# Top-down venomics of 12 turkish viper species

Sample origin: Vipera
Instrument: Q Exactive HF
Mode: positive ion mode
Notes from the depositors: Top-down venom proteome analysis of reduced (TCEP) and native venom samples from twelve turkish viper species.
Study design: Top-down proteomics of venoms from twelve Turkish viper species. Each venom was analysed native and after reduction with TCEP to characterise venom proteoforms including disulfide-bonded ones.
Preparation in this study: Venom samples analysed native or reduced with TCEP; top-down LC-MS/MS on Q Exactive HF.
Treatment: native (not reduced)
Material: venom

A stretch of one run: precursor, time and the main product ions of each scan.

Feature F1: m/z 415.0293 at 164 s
(91.0579, 55)  (125.0212, 44)  (154.9952, 157)  (169.0108, 1000)  (197.0058, 110)  (215.0163, 87)  (217.1256, 74)  (217.1278, 116)  (217.1617, 63)  (217.1629, 75)  (217.1642, 44)  (240.0164, 103)  (241.0127, 463)  (293.0076, 61)  (303.3308, 40)  (310.0218, 44)  (311.0181, 201)  (355.0080, 72)

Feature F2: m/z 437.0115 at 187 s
(88.9787, 165)  (103.0135, 101)  (106.9891, 109)  (132.9874, 160)  (147.0030, 111)  (156.9874, 176)  (218.8927, 208)  (218.8947, 118)  (218.8977, 114)  (218.8990, 111)  (236.9983, 354)  (243.9879, 146)  (244.9841, 557)  (261.9983, 277)  (262.9947, 1000)  (298.9685, 101)  (303.3299, 111)  (437.0110, 330)

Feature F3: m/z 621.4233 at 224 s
(74.0971, 1000)  (147.1857, 126)  (183.1624, 945)  (185.1594, 100)  (193.0398, 76)  (219.0617, 101)  (219.0631, 244)  (219.0646, 648)  (219.0664, 556)  (219.0927, 101)  (219.0939, 102)  (219.0962, 228)  (219.0985, 127)  (274.9883, 82)  (303.3297, 341)  (303.3378, 75)  (501.2690, 73)  (516.3024, 72)

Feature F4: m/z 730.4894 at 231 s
(74.0971, 205)  (88.1227, 72)  (183.1624, 488)  (219.0562, 367)  (219.0580, 1000)  (219.0858, 81)  (219.0881, 144)  (219.0904, 170)  (236.9357, 73)  (262.2393, 73)  (303.3308, 251)  (343.7390, 73)  (416.4693, 70)  (482.2599, 73)  (494.8978, 72)  (499.9005, 74)  (578.4334, 94)  (691.3932, 72)

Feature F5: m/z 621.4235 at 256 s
(74.0971, 978)  (147.1857, 92)  (183.1624, 1000)  (185.1595, 167)  (216.9104, 68)  (219.0658, 70)  (219.0673, 88)  (219.0688, 222)  (219.0705, 467)  (219.0723, 511)  (219.0752, 168)  (219.0764, 78)  (219.0981, 101)  (219.1005, 230)  (219.1029, 98)  (219.1044, 68)  (303.3283, 104)  (303.3310, 193)

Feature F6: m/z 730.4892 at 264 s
(74.0971, 255)  (183.1624, 405)  (185.1595, 87)  (219.0541, 217)  (219.0559, 1000)  (219.0815, 81)  (219.0842, 77)  (219.0855, 137)  (219.0878, 241)  (219.0901, 126)  (275.0484, 72)  (303.3300, 385)  (347.0451, 71)  (369.0976, 71)  (389.2076, 71)  (522.6348, 78)  (538.3447, 80)  (615.1577, 73)

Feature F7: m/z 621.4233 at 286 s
(74.0971, 1000)  (147.1857, 200)  (183.1624, 763)  (184.1658, 156)  (185.1594, 137)  (216.9036, 73)  (219.0652, 188)  (219.0666, 374)  (219.0683, 677)  (219.0701, 447)  (219.0735, 135)  (219.0949, 84)  (219.0961, 126)  (219.0984, 241)  (219.1007, 124)  (219.1020, 95)  (219.1046, 85)  (303.3305, 342)

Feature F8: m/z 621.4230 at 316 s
(74.0971, 1000)  (144.9211, 57)  (147.1857, 73)  (183.1624, 867)  (184.1658, 68)  (185.1595, 74)  (219.0630, 85)  (219.0643, 112)  (219.0656, 268)  (219.0672, 564)  (219.0690, 403)  (219.0724, 179)  (219.0964, 132)  (219.0987, 104)  (303.3298, 283)  (376.9279, 58)  (425.2535, 59)  (538.3047, 71)

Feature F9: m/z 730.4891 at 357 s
(51.0301, 69)  (74.0971, 87)  (183.1623, 437)  (219.0550, 199)  (219.0567, 1000)  (219.0864, 121)  (219.0887, 162)  (272.7112, 69)  (285.7441, 66)  (303.3302, 380)  (359.3546, 67)  (401.2938, 72)  (429.7331, 68)  (466.3181, 68)  (480.4310, 69)  (524.8782, 67)  (568.8945, 76)  (631.1765, 69)

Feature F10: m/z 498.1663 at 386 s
(86.0970, 52)  (129.1025, 49)  (219.0701, 128)  (219.0714, 301)  (219.0733, 200)  (250.0863, 62)  (278.0813, 304)  (296.0919, 1000)  (297.0954, 59)  (303.3304, 128)  (319.1077, 45)  (321.1235, 149)  (343.1441, 54)  (353.1133, 386)  (371.1239, 65)  (454.1761, 525)  (455.1795, 107)  (498.1657, 63)

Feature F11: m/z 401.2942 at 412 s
(70.0658, 33)  (74.0971, 1000)  (183.1624, 118)  (216.9020, 91)  (216.9041, 162)  (216.9060, 30)  (216.9075, 55)  (216.9108, 80)  (216.9121, 96)  (216.9133, 74)  (303.3286, 37)  (303.3313, 37)

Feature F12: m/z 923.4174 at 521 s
(129.1024, 441)  (188.0707, 131)  (205.0973, 108)  (219.0539, 144)  (219.0554, 576)  (222.1237, 83)  (240.1344, 689)  (241.1376, 51)  (262.1161, 55)  (303.3303, 165)  (438.1811, 107)  (444.2242, 1000)  (445.2273, 175)  (466.2061, 79)  (467.2095, 65)  (482.1714, 117)  (517.1568, 51)  (808.0580, 69)

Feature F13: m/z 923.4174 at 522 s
(129.1024, 224)  (188.0708, 57)  (205.0973, 51)  (217.9356, 144)  (217.9373, 126)  (222.1238, 33)  (240.1343, 346)  (278.0812, 101)  (296.0918, 246)  (303.3307, 59)  (399.1341, 60)  (438.1813, 483)  (444.2242, 451)  (445.2275, 80)  (464.1607, 33)  (482.1711, 1000)  (500.1814, 34)  (721.2980, 70)

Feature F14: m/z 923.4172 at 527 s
(129.1024, 89)  (240.1343, 37)  (261.0548, 49)  (262.1163, 55)  (278.0813, 95)  (296.0918, 233)  (303.3287, 79)  (303.3315, 40)  (399.1339, 47)  (438.1813, 602)  (439.1846, 33)  (444.2242, 98)  (482.1712, 1000)  (483.1745, 134)  (483.1836, 44)  (488.1882, 84)  (721.2986, 33)

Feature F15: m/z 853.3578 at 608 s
(218.0570, 62)  (218.0592, 98)  (218.0641, 56)  (218.0654, 63)  (218.0667, 42)  (288.1295, 151)  (303.3307, 38)  (424.1931, 39)  (442.2039, 302)  (443.2072, 57)  (482.1413, 49)  (560.2234, 34)  (628.2834, 151)  (629.2866, 57)  (708.2734, 39)  (725.2997, 185)  (726.3032, 65)  (853.3583, 1000)

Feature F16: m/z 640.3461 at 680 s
(70.0658, 363)  (84.0814, 42)  (129.1024, 62)  (159.0918, 45)  (169.1337, 88)  (181.1336, 58)  (197.1286, 71)  (219.0458, 116)  (240.1343, 125)  (309.1921, 267)  (337.1870, 346)  (355.1976, 239)  (356.2008, 35)  (436.2556, 54)  (444.2243, 112)  (541.2771, 1000)  (542.2803, 186)  (640.3455, 63)

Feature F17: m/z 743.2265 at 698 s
(130.0654, 99)  (303.3300, 157)  (389.0936, 104)  (468.0996, 459)  (495.1105, 372)  (513.1212, 129)  (518.1517, 124)  (537.1212, 321)  (560.1371, 233)  (578.1476, 1000)  (579.1319, 140)  (579.1517, 148)  (596.1583, 414)  (624.1686, 113)  (707.2054, 282)  (708.1893, 131)  (725.2159, 385)  (726.2197, 104)

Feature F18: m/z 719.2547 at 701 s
(79.9165, 36)  (219.0376, 102)  (308.0918, 56)  (308.1006, 44)  (326.1022, 84)  (401.1134, 130)  (445.1031, 53)  (462.1297, 131)  (476.1243, 41)  (494.1712, 147)  (494.1799, 44)  (573.1769, 103)  (574.1612, 44)  (591.1876, 473)  (592.1908, 101)  (622.2023, 175)  (719.2460, 757)  (719.2546, 1000)

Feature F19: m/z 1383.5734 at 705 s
(292.1268, 31)  (606.2285, 114)  (703.2812, 1000)  (704.2848, 230)

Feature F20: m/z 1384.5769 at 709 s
(606.2286, 113)  (703.2812, 1000)  (704.2849, 327)  (705.2884, 35)

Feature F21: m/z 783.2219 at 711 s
(89.0603, 66)  (133.0861, 39)  (303.3297, 96)  (314.1088, 216)  (482.1414, 93)  (490.1287, 105)  (500.1883, 68)  (597.2045, 100)  (619.1866, 274)  (620.1898, 63)  (725.2632, 1000)  (726.2668, 211)

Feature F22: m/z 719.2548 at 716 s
(217.7485, 119)  (217.7550, 70)  (217.7562, 57)  (303.3296, 53)  (308.0919, 91)  (326.1023, 66)  (401.1133, 136)  (444.1194, 63)  (462.1297, 153)  (494.1711, 162)  (573.1773, 51)  (574.1609, 59)  (591.1876, 488)  (592.1910, 161)  (622.2024, 182)  (623.2057, 76)  (719.2460, 653)  (719.2547, 1000)

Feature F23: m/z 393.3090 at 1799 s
(74.0970, 112)  (80.9485, 140)  (126.0528, 916)  (196.9799, 50)  (219.0046, 191)  (219.0062, 285)  (236.1623, 33)  (255.0969, 35)  (268.2635, 347)  (269.2670, 46)  (290.2455, 661)  (291.2487, 114)  (303.3283, 40)  (303.3309, 84)  (335.3033, 1000)  (336.3067, 165)  (358.9783, 33)  (393.3088, 517)

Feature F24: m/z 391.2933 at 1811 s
(74.0971, 49)  (80.9485, 50)  (219.0087, 41)  (219.0102, 118)  (303.3299, 41)  (323.1594, 51)  (345.2877, 1000)  (346.2910, 179)  (391.2931, 234)

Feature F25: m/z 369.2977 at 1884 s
(75.0267, 36)  (93.0372, 104)  (116.0530, 1000)  (117.0525, 49)  (117.0563, 39)  (134.0634, 216)  (219.0476, 35)  (219.0493, 56)  (369.2976, 987)

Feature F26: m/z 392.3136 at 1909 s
(89.0603, 21)  (219.0626, 23)  (219.0647, 13)  (250.1779, 355)  (251.1812, 33)  (264.1935, 184)  (265.1969, 17)  (347.3035, 12)  (392.3135, 1000)

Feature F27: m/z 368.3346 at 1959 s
(75.0267, 57)  (93.0371, 97)  (116.0529, 1000)  (117.0525, 41)  (117.0563, 35)  (134.0634, 225)  (219.0455, 50)  (368.3344, 128)

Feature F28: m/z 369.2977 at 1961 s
(75.0267, 37)  (91.0579, 33)  (93.0371, 91)  (116.0529, 1000)  (117.0525, 52)  (117.0563, 41)  (134.0633, 248)  (219.0481, 44)  (369.2975, 688)

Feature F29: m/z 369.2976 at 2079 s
(75.0267, 54)  (91.0579, 48)  (93.0372, 104)  (116.0530, 1000)  (117.0526, 35)  (117.0563, 40)  (134.0634, 258)  (216.9243, 76)  (216.9265, 48)  (216.9330, 35)  (216.9343, 51)  (216.9355, 38)  (303.3297, 35)  (369.2977, 769)

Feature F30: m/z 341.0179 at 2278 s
(73.0475, 305)  (91.0579, 1000)  (93.0372, 30)  (285.0100, 49)  (299.0619, 153)  (300.0614, 36)  (303.3303, 88)  (324.9868, 102)  (341.0179, 32)

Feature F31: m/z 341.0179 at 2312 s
(73.0475, 266)  (91.0579, 1000)  (114.0738, 32)  (116.0530, 49)  (219.0610, 105)  (285.0100, 55)  (299.0620, 299)  (300.0615, 52)  (301.0587, 30)  (324.9869, 74)
